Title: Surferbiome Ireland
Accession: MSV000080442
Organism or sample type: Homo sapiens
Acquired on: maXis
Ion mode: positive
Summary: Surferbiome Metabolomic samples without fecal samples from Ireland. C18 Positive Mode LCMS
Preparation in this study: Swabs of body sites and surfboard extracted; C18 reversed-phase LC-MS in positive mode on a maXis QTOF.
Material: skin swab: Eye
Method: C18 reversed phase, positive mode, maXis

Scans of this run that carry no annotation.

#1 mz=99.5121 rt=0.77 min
mz, relative abundance
77.9972, 303
78.0147, 159
81.0639, 179
87.0034, 928
88.0035, 346
88.0245, 270
96.0094, 1000
97.0094, 560
97.0271, 294
98.0079, 194

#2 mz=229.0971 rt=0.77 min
mz, relative abundance
92.8944, 543
108.0468, 612
110.1061, 509
131.0591, 604
131.9710, 509
142.9934, 526
145.9537, 664
149.1312, 509
186.9559, 1000
187.9765, 543

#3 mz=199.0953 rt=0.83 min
mz, relative abundance
83.0464, 224
101.0196, 251
109.0615, 230
117.0682, 245
127.0419, 320
155.1089, 351
163.0611, 357
181.0549, 230
183.1037, 395
199.0968, 1000

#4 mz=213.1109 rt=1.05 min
mz, relative abundance
106.0361, 702
111.0426, 472
144.0078, 427
150.0620, 461
155.1009, 427
165.0524, 494
176.1128, 421
179.0824, 427
196.1554, 421
213.1107, 1000

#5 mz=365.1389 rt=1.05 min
mz, relative abundance
116.1526, 351
162.9870, 351
180.0920, 346
183.1028, 803
188.0696, 1000
203.0485, 596
205.0947, 511
293.0967, 319
315.1298, 346
342.2615, 351

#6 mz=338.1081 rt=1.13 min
mz, relative abundance
85.0620, 724
101.0535, 842
136.0716, 908
183.0934, 895
205.0963, 777
206.0831, 724
209.0817, 750
260.8097, 895
293.0453, 1000
308.9634, 934

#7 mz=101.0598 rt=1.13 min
mz, relative abundance
79.0187, 1000
83.0494, 541
88.0263, 965
101.0574, 529

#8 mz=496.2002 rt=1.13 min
mz, relative abundance
145.0544, 218
146.0569, 262
170.0689, 225
185.0798, 644
210.0745, 327
237.1140, 236
297.1272, 225
303.0832, 236
337.1018, 1000
338.1097, 382

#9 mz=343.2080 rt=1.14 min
mz, relative abundance
106.0373, 145
132.1028, 152
163.0740, 320
181.0806, 191
183.0996, 1000
184.1026, 187
209.0645, 127
281.0864, 148
326.0145, 181
341.2615, 198

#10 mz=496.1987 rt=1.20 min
mz, relative abundance
127.0844, 317
145.1383, 284
153.0531, 300
170.0627, 379
185.0812, 593
188.0719, 288
217.0990, 292
323.0800, 313
337.1021, 1000
338.1058, 366

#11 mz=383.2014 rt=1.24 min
mz, relative abundance
181.0838, 478
183.0989, 1000
209.0761, 289
223.0941, 830
224.0867, 441
225.0731, 367
225.1102, 252
309.0579, 252
341.0414, 248
358.1143, 252

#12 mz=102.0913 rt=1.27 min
mz, relative abundance
79.0170, 298
85.0657, 186
88.0244, 335
97.0318, 231
102.0892, 1000

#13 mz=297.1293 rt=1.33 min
mz, relative abundance
92.8790, 504
115.0752, 504
164.0443, 672
165.0974, 580
170.0949, 765
181.0321, 571
183.0961, 1000
183.1269, 513
184.1047, 487
280.1674, 664

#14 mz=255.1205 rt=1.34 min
mz, relative abundance
121.0972, 345
127.0373, 362
149.1287, 610
157.0751, 345
161.0537, 350
163.0768, 1000
178.0595, 362
197.0745, 401
200.1004, 350
239.1292, 571

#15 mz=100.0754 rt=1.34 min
mz, relative abundance
97.0299, 445
100.0767, 1000

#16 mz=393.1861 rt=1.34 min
mz, relative abundance
118.0857, 218
182.9441, 201
183.1014, 271
188.0718, 354
223.0933, 198
225.1218, 233
233.0777, 1000
286.0640, 233
301.0725, 209
359.0364, 201

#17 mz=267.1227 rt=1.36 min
mz, relative abundance
132.1040, 1000
151.0500, 477
153.0576, 445
167.0724, 516
183.1044, 508
185.0282, 453
243.9113, 516
248.0390, 484
249.1550, 438
267.1190, 695

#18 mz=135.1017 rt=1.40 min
mz, relative abundance
86.0974, 173
89.0585, 197
93.0669, 115
107.0838, 117
109.0594, 157
117.0863, 155
117.1013, 109
118.0822, 168
135.1010, 1000

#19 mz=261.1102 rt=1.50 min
mz, relative abundance
95.0526, 222
100.1105, 364
123.0761, 232
180.0903, 269
184.1020, 222
191.0687, 232
201.0688, 263
229.1020, 229
245.9648, 246
261.1125, 1000

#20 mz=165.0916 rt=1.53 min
mz, relative abundance
94.0282, 658
112.0860, 600
120.0799, 525
121.0622, 542
123.0788, 1000
125.1045, 608
146.0608, 708
149.0914, 575
152.0437, 650
165.0894, 617

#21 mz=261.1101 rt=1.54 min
mz, relative abundance
85.0456, 309
99.0414, 296
137.0580, 301
143.1074, 520
182.0767, 301
184.1182, 292
197.0412, 288
225.1471, 318
228.0562, 292
261.1127, 1000

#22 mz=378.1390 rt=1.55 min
mz, relative abundance
145.0569, 368
149.0608, 556
156.0851, 377
159.1071, 363
176.1287, 552
183.0953, 435
199.0647, 1000
221.0737, 475
223.0942, 834
267.1561, 332

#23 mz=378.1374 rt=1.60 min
mz, relative abundance
155.0734, 333
163.0553, 173
174.9695, 178
180.0891, 178
183.0984, 232
199.0582, 1000
199.0986, 226
221.0806, 270
300.0971, 181
336.1945, 178

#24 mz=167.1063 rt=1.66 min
mz, relative abundance
87.0425, 518
116.9680, 446
120.0821, 446
121.0633, 468
124.0883, 626
139.1192, 460
143.0100, 446
148.0771, 468
151.1005, 554
167.1087, 1000

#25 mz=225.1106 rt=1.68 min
mz, relative abundance
81.0693, 152
87.0666, 127
111.0886, 148
127.1158, 171
133.0670, 129
163.0782, 138
165.0949, 135
196.0968, 135
207.0632, 146
225.1101, 1000

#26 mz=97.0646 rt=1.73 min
mz, relative abundance
77.6482, 285
97.0650, 1000

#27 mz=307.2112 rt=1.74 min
mz, relative abundance
81.0389, 371
145.0487, 389
171.0113, 389
174.0952, 400
189.0820, 383
193.1159, 417
211.0671, 423
265.0680, 411
305.1585, 400
307.2118, 1000

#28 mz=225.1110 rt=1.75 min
mz, relative abundance
76.9544, 117
140.1082, 117
146.1003, 115
149.0916, 123
162.1000, 137
189.0657, 115
202.9904, 115
203.0568, 135
207.1063, 114
225.1080, 1000

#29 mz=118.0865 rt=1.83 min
mz, relative abundance
83.0844, 72
118.0862, 1000

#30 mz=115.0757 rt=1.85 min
mz, relative abundance
97.0632, 273
98.0665, 304
115.0772, 1000

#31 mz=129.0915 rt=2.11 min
mz, relative abundance
83.0483, 116
83.0854, 548
85.0603, 146
97.0084, 63
110.0206, 146
110.0728, 143
111.0453, 114
111.0802, 511
129.0889, 1000

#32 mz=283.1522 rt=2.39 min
mz, relative abundance
99.0438, 168
112.0865, 126
231.1390, 109
247.1316, 133
249.1492, 178
265.1436, 104
267.1523, 103
281.1397, 109
281.1942, 155
283.1522, 1000

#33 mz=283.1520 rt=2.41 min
mz, relative abundance
167.1026, 137
185.1201, 128
219.1401, 110
223.1347, 114
249.1484, 163
265.1414, 156
266.1465, 92
267.1520, 93
281.1326, 121
283.1513, 1000

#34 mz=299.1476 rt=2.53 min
mz, relative abundance
99.0411, 726
145.1018, 646
191.1100, 583
203.0692, 880
218.1251, 600
245.1160, 846
281.1436, 829
283.1515, 875
297.1632, 794
299.1451, 1000

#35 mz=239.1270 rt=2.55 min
mz, relative abundance
99.0460, 504
111.0781, 372
135.0809, 287
137.0565, 269
137.0984, 284
163.0738, 616
220.1329, 378
221.1229, 266
223.1314, 553
239.1246, 1000

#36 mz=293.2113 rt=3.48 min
mz, relative abundance
99.0421, 478
109.1014, 429
165.0884, 401
165.1269, 757
183.0988, 664
211.1369, 1000
217.1731, 409
248.1987, 482
275.1994, 587
276.2086, 502

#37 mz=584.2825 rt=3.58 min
mz, relative abundance
104.1064, 65
124.9999, 46
143.1097, 59
181.0511, 130
184.0741, 1000
251.1349, 41
343.1023, 53
582.2966, 87
582.3629, 48
584.2822, 510

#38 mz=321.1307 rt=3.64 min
mz, relative abundance
136.0738, 92
141.0923, 99
143.0882, 125
165.0982, 171
169.0859, 157
178.1230, 113
229.1349, 131
265.1473, 129
284.1662, 96
321.1320, 1000

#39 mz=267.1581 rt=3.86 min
mz, relative abundance
112.0721, 153
127.1158, 143
130.8998, 157
131.9983, 155
139.0723, 134
191.0660, 149
223.1332, 139
249.1486, 210
251.1597, 259
267.1546, 1000

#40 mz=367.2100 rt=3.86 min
mz, relative abundance
99.0453, 542
131.0841, 355
135.1180, 296
183.0984, 316
229.1592, 273
267.1579, 326
349.1961, 289
365.1352, 280
365.1965, 555
367.2048, 1000

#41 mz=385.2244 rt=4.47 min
mz, relative abundance
95.0867, 398
99.0468, 470
107.0899, 438
125.0985, 444
350.2035, 543
351.2094, 411
367.2193, 668
367.2428, 569
368.2092, 418
385.2255, 1000

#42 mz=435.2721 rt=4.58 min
mz, relative abundance
213.1136, 163
227.1273, 305
231.1166, 126
245.1421, 256
399.2366, 327
415.2347, 240
416.2428, 143
433.2279, 268
433.2432, 197
435.2720, 1000

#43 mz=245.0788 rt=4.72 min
mz, relative abundance
100.0865, 158
119.0819, 156
128.1104, 169
131.0680, 176
153.1288, 301
164.0644, 156
165.0155, 180
209.1496, 255
227.1592, 202
245.0810, 1000

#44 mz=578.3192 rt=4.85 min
mz, relative abundance
105.0712, 719
201.1284, 562
227.1272, 946
337.1622, 544
397.2162, 491
415.2314, 1000
415.2880, 441
541.3533, 509
575.3382, 520
576.3322, 562

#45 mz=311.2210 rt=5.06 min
mz, relative abundance
99.0788, 634
151.0768, 674
167.1004, 698
177.1585, 587
275.1968, 732
277.1759, 657
293.1731, 616
293.2155, 1000
294.2061, 576
311.2193, 965

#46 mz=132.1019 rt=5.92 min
mz, relative abundance
75.0428, 130
80.9171, 191
86.0946, 271
87.0998, 170
121.9626, 76
126.0845, 116
132.1046, 1000

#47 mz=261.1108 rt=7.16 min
mz, relative abundance
95.0835, 139
99.0769, 104
111.1199, 127
127.1112, 111
147.1157, 101
149.1431, 120
153.0920, 115
207.1402, 120
245.2349, 116
261.1090, 1000

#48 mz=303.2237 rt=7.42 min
mz, relative abundance
89.0209, 474
89.0398, 193
107.0691, 234
111.1155, 162
135.1152, 193
145.0855, 1000
155.0359, 218
167.1055, 224
251.2010, 224
261.1430, 178

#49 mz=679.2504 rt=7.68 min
mz, relative abundance
227.1324, 72
243.1018, 62
337.1051, 360
338.1078, 177
365.1360, 1000
366.1391, 137
675.4557, 89
676.4656, 140
677.4423, 143
677.4779, 81

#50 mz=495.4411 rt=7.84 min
mz, relative abundance
112.0874, 458
113.0844, 68
149.0594, 69
309.2764, 68
355.3282, 104
459.3656, 86
479.3611, 92
479.4050, 97
493.3334, 100
495.4393, 1000

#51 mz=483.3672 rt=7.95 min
mz, relative abundance
113.1289, 319
133.0864, 199
189.0930, 269
191.1785, 233
207.1048, 219
451.3343, 189
465.3789, 534
481.2526, 223
481.3627, 775
483.3720, 1000

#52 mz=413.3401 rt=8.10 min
mz, relative abundance
79.0593, 375
95.0838, 664
97.0651, 571
127.0723, 342
141.0915, 775
163.1459, 351
393.3520, 395
396.3036, 356
411.3235, 625
413.3377, 1000

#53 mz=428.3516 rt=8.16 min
mz, relative abundance
95.0859, 138
97.0659, 130
127.0417, 175
141.0895, 144
143.0695, 201
161.1330, 157
189.1664, 147
203.1797, 134
292.2242, 130
428.3531, 1000

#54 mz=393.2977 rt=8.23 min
mz, relative abundance
86.0973, 204
105.0334, 236
133.0876, 230
145.1020, 224
177.1666, 246
195.1236, 236
220.1407, 246
377.3239, 335
378.3074, 204
393.2954, 1000

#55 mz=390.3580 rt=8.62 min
mz, relative abundance
109.0995, 60
165.8336, 46
282.2670, 42
283.2622, 1000
283.3033, 111
284.2673, 270
373.3330, 70
373.3718, 39
374.3391, 38
388.2676, 39

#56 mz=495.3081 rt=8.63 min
mz, relative abundance
127.1111, 104
143.1080, 120
151.1125, 98
157.1272, 75
175.1113, 115
195.0984, 150
209.1577, 75
479.3766, 94
493.3867, 128
495.3075, 1000

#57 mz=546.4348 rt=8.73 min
mz, relative abundance
193.0513, 367
209.0492, 339
217.1459, 364
227.1288, 385
273.1716, 1000
313.2753, 872
337.1012, 339
338.1043, 318
511.3970, 462
512.4017, 422

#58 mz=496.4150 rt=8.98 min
mz, relative abundance
113.0899, 164
133.0898, 181
139.1449, 138
173.1128, 166
208.1284, 172
210.1263, 132
222.1439, 191
271.0363, 134
290.2005, 149
496.4144, 1000

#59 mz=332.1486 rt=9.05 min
mz, relative abundance
105.0313, 147
133.0871, 53
144.9965, 71
149.0603, 1000
150.0629, 125
152.0995, 57
192.1136, 46
209.1385, 65
315.1107, 44
330.1414, 60

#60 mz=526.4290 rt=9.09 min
mz, relative abundance
95.0969, 192
165.0868, 226
211.1299, 235
221.1725, 188
327.1954, 170
470.7677, 164
509.3961, 1000
510.4084, 351
523.4034, 218
526.4216, 343
